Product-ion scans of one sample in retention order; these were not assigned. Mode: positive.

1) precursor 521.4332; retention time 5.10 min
521.439/1000
504.410/20
504.351/51
504.323/22
503.447/20
503.410/60
486.406/33
469.760/26
417.153/52
386.364/23
102.126/47
89.116/63
88.112/243
59.062/95

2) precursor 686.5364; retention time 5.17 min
686.536/172
676.551/107
675.544/1000
639.455/54
638.456/319
514.462/165
408.309/29
391.286/608
279.160/203
261.151/27
205.087/53
184.074/298
167.034/42
149.024/152

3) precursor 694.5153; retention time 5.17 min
694.521/1000
665.494/8
665.468/8
664.988/50
654.434/18
579.536/649
492.479/47
475.471/8
474.467/50
448.780/14
415.281/9
407.251/13
253.255/10
236.239/7

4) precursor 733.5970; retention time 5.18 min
733.599/212
675.547/1000
455.316/14
282.280/10
184.074/214

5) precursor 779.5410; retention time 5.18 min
779.534/1000
777.106/10
717.512/7
698.506/12
697.529/639
678.542/8
638.456/171
617.173/11
616.409/11
514.459/63
492.467/9
185.072/7
184.075/26

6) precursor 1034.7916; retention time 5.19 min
1034.798/754
1031.507/15
895.254/30
699.529/16
698.562/22
698.523/116
697.526/1000
644.295/137
643.297/92
638.453/174
514.465/25
414.270/32
413.278/27
413.260/42

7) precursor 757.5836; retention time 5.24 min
699.540/55
698.465/17
697.527/1000
640.476/23
638.455/176
563.544/21
546.510/296
545.511/49
514.459/79
479.375/18
367.248/46
327.306/16
270.974/18
184.071/23

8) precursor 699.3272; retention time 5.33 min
697.538/524
697.495/75
682.434/148
682.388/973
640.477/487
640.436/108
639.189/143
639.154/896
601.529/417
595.156/138
579.559/137
579.530/921
516.480/645
184.071/1000

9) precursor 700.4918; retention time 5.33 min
700.499/1000
683.401/14
665.477/14
659.294/44
641.463/77
641.420/44
641.390/54
580.548/32
517.429/18
495.463/18
495.440/24
422.330/49
385.342/30
184.072/178

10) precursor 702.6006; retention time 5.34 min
700.328/76
684.555/137
625.478/10
185.075/459
184.073/1000
124.999/47
86.097/21

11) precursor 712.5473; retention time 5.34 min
712.541/470
702.565/131
701.560/1000
695.489/11
665.466/17
664.473/199
653.473/25
541.486/22
540.477/145
529.478/12
500.479/11
184.072/229

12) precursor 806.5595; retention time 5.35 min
806.559/1000
760.550/31
748.555/34
747.493/20
724.541/151
706.469/21
665.475/32
662.483/14
661.469/393
660.460/21
623.500/12
550.353/14
541.482/15
184.073/183

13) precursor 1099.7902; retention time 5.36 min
1099.798/958
1079.713/70
923.721/65
822.530/122
776.513/44
724.571/57
724.547/254
723.553/1000
716.408/43
709.429/43
665.497/41
664.480/41
643.279/40
540.479/62

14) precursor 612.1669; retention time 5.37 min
612.169/1000
595.499/18
595.327/17
595.141/271
505.087/14
373.081/75
371.095/66
355.071/877
299.061/110
297.082/578
281.051/870
266.998/60
223.064/282
207.032/115

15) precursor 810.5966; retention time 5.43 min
810.598/1000
793.591/6
793.534/6
792.592/483
766.496/7
751.500/8
669.528/6
669.472/5
651.542/6
651.526/6
627.499/9
624.495/8
184.073/116

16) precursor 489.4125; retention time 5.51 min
480.861/269
472.234/267
431.358/574
429.368/64
428.353/127
328.263/56
317.109/602
301.153/80
211.100/134
204.982/132
59.062/1000

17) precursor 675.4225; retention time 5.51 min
675.419/1000
640.523/6
617.197/11
615.183/26
397.287/9
184.073/119

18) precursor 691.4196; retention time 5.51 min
691.410/170
689.356/22
673.552/48
413.265/296
301.141/100
186.077/154
185.076/345
184.073/1000
124.999/16

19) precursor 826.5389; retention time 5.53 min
826.544/1000
808.585/219
768.540/6
767.460/109
744.562/6
643.466/97
621.485/5
184.072/46

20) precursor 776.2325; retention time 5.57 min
776.235/1000
741.200/293
717.448/201
593.455/179
519.140/109
503.110/262
445.122/398
429.091/351
371.102/681
355.071/541
341.018/201
297.083/115
281.052/250
223.063/102

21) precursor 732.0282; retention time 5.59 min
711.541/60
652.469/17
186.078/61
185.076/228
184.073/1000
125.000/30
86.097/15

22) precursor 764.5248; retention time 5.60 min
764.529/1000
753.524/48
752.520/216
747.520/41
731.543/32
717.443/32
693.444/32
593.453/37
581.456/49
579.537/53
575.503/196
569.462/26
569.439/26
184.072/41

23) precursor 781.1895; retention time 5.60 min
781.198/1000
432.091/14
374.099/23
373.097/20
358.069/18
185.076/57
184.073/459

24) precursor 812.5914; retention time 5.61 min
812.591/563
794.607/66
754.541/1000
752.520/44
184.073/119

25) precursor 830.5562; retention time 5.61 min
830.568/1000
812.611/124
786.501/47
772.555/7
771.484/9
730.536/29
693.369/11
645.450/6
634.408/10
605.409/73
573.309/10
550.346/10
427.254/11
184.072/102

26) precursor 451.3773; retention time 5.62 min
451.376/1000
409.335/351
391.319/109
373.313/81
355.307/57
321.239/52
307.230/82
265.176/46
251.166/49
191.108/48
177.091/69
165.092/91
151.075/85
59.062/131

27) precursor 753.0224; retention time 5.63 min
753.019/92
751.150/27
751.123/22
694.444/1000
693.449/439
665.554/19
570.452/870
569.455/439
548.482/198
547.473/149
466.249/16
465.246/26
184.072/239
146.980/128

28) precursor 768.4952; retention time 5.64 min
766.099/86
750.517/118
733.558/47
732.560/47
709.425/774
627.527/45
490.401/52
184.074/1000
162.952/58

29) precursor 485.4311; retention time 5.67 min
485.432/1000
467.375/30
467.310/20
272.299/46
271.286/68
59.064/261

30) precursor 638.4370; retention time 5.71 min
638.431/882
621.311/1000
565.249/138
509.185/203
453.125/55
335.181/29
279.115/33
271.204/21
223.052/28
215.141/11
88.113/155

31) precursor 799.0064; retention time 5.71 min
799.009/84
797.080/84
796.540/111
779.521/234
778.517/83
741.541/215
599.507/73
392.288/345
391.283/832
185.076/128
184.073/1000
167.034/128
149.029/95
149.018/100

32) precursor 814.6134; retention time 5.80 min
756.555/1000
755.464/35
631.471/28
184.073/106

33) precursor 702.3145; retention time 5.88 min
685.571/123
355.061/177
184.074/1000

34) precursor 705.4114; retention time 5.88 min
703.330/60
687.571/124
628.501/10
186.078/334
185.076/606
184.073/1000
125.000/50
86.097/22

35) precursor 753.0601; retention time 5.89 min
753.050/239
743.470/193
726.581/29
726.554/136
725.559/1000
706.552/65
705.580/46
704.593/53
704.563/33
703.574/797
666.480/218
619.474/123
542.491/105
184.072/578

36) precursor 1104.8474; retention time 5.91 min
1104.836/260
804.591/36
804.542/93
803.558/38
782.574/100
727.533/33
726.576/76
726.551/82
725.558/1000
704.583/103
704.557/36
703.575/954
666.476/63
184.075/160

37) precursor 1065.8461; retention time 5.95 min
1065.840/349
806.596/49
806.569/67
805.554/100
804.556/84
782.581/157
726.563/225
725.607/70
725.563/625
704.621/51
704.581/69
703.575/1000
666.483/123
184.072/141

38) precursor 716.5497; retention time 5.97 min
707.547/28
706.534/45
703.578/19
698.556/1000
575.494/55
554.514/48
536.505/302
520.506/35
518.495/278
506.490/47
282.278/20
264.268/172
252.267/23
184.073/307

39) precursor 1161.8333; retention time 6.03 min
1161.829/1000
828.541/29
804.560/71
789.578/42
788.578/27
783.612/25
782.567/33
778.546/25
755.554/24
754.542/75
753.588/26
752.578/120
751.571/274
692.515/51

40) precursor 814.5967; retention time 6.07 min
811.982/22
806.569/37
796.622/75
796.522/23
756.554/1000
755.494/22
754.541/229
673.518/193
631.520/54
550.336/41
184.073/489

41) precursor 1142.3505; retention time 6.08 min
1142.334/1000
829.559/28
828.552/85
804.562/39
754.537/21
752.575/69
751.574/332
739.576/14
728.587/22
727.575/85
725.562/44
692.504/52
668.510/12
568.511/11

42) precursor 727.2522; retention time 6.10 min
725.236/31
692.579/33
668.497/1000
586.498/44
544.509/422
522.539/22
146.982/23

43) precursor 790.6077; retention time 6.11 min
732.555/1000
649.521/48
404.389/66
369.350/154
184.072/147

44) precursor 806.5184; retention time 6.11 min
804.001/328
623.503/37
550.329/49
496.340/87
478.329/33
185.167/52
185.065/56
184.961/54
184.857/38
184.072/1000
124.999/98
86.097/46

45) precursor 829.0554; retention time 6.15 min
829.055/125
826.908/29
807.567/23
806.571/19
771.573/52
770.574/47
770.483/1000
769.479/524
646.490/751
645.486/548
624.506/80
623.504/57
184.073/43
146.982/46

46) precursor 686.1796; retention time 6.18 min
686.184/1000
429.089/128
391.284/311
373.083/39
371.101/367
355.071/565
341.019/51
297.084/101
281.052/208
279.159/124
266.999/56
223.063/106
207.031/38
149.022/99

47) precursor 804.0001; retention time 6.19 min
801.990/36
784.580/205
783.573/579
782.571/553
758.570/55
745.479/1000
621.486/896
599.504/78
489.242/19
313.274/22
185.076/41
184.073/350
146.981/38
86.097/12

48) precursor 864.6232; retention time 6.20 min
864.632/554
846.635/27
806.568/1000
782.567/23
540.537/200
522.524/79
184.073/87

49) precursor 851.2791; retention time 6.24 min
816.222/799
504.106/139
446.124/459
445.121/388
430.093/384
429.089/310
372.102/615
371.102/775
356.072/782
355.070/1000
342.020/173
341.019/261
282.051/133
281.052/216

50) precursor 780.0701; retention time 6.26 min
778.055/37
760.581/428
759.573/1000
758.570/588
721.478/820
597.489/689
575.507/135
465.249/35
185.078/55
184.073/495
146.981/80

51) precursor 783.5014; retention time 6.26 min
781.077/166
497.344/38
496.341/28
185.076/437
184.073/1000
125.000/79
86.097/32

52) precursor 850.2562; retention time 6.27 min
850.255/1000
815.217/137
799.198/30
792.586/32
577.126/37
503.116/47
445.123/213
429.086/107
371.103/229
355.070/355
341.020/83
281.050/61
266.997/32
223.064/33

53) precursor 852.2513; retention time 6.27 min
852.254/1000
817.210/110
505.108/67
447.118/125
445.128/61
431.080/69
373.098/111
372.103/86
371.102/122
357.071/137
356.072/95
355.072/137
342.024/52
297.088/50

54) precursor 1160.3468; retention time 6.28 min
1160.338/376
805.567/42
805.522/18
804.551/468
783.580/32
782.570/275
781.561/146
780.547/1000
759.566/52
758.569/530
745.462/30
721.486/74
597.486/41
184.072/61

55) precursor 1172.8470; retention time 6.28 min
1172.848/461
830.567/304
808.591/238
805.597/105
805.553/302
804.553/750
783.577/285
782.573/610
781.563/189
781.536/101
780.553/1000
759.572/214
758.605/151
758.573/806

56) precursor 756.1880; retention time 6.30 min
753.577/22
185.077/109
184.073/1000

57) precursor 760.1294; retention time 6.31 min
758.148/50
757.149/31
497.340/19
496.341/10
186.077/124
185.075/382
184.072/1000
166.062/13
125.000/73
86.097/30

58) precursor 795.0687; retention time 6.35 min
795.064/329
787.597/153
786.588/250
785.591/315
784.589/1000
783.573/121
782.567/240
781.557/543
780.553/569
759.578/425
758.572/552
747.488/122
623.503/91
184.071/664

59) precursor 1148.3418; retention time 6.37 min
1148.346/73
808.592/524
786.567/72
785.584/225
784.608/177
780.555/832
759.590/80
758.574/1000
758.550/233
753.573/103
748.589/94
746.548/79
693.573/79
184.068/125

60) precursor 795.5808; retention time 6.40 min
795.580/305
787.598/11
786.592/24
785.587/210
784.588/1000
783.570/12
748.496/19
747.494/116
624.514/13
623.501/88
601.518/19
502.329/12
184.072/160
146.981/10

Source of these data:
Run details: run type: pooled QC
Title: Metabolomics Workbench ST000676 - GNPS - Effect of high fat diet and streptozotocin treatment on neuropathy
